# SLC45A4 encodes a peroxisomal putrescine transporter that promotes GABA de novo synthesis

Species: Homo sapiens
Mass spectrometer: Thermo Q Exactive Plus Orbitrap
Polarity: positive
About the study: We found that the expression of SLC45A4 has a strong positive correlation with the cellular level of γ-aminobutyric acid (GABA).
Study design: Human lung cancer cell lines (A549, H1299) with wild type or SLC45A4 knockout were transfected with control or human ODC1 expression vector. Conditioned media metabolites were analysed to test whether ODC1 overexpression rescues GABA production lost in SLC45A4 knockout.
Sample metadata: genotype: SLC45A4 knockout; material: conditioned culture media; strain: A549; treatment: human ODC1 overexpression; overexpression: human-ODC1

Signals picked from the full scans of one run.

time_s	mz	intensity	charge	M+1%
84	199.999	5.3e4	-	-
84	183.062	1.7e5	-	-
84	158.013	1.4e5	-	-
84	206.027	1.4e5	-	-
84	227.991	8.0e4	-	-
84	452.278	7.8e4	-	-
84	182.067	6.5e4	-	-
84	173.129	5.0e4	-	-
84	187.058	4.7e4	-	-
84	185.165	6.0e4	-	-
84	201.997	5.3e4	-	-
84	218.108	4.6e4	-	-
84	503.294	4.3e4	-	-
84	253.175	4.0e4	-	-
85	151.197	5.6e4	-	-
85	182.026	5.2e4	-	-
85	183.025	5.1e4	-	-
85	150.179	4.9e4	-	-
85	124.024	1.3e5	-	-
85	129.139	1.1e5	-	-
85	147.169	1.0e5	-	-
85	146.019	5.5e4	-	-
85	291.972	4.7e4	-	-
85	202.001	1.1e5	-	-
85	159.970	8.7e4	-	-
85	247.004	7.6e4	-	-
85	186.043	4.1e4	-	-
86	194.041	8.2e4	-	-
86	138.055	5.7e4	-	-
86	223.008	5.2e4	-	-
86	241.973	4.8e4	-	-
86	490.286	4.2e4	-	-
86	262.982	1.8e5	-	-
86	275.110	1.3e5	-	-
86	520.333	1.1e5	-	-
86	210.019	9.9e4	-	-
86	250.995	8.7e4	-	-
86	139.018	8.5e4	-	-
86	429.275	6.9e4	-	-
86	234.170	6.8e4	-	-
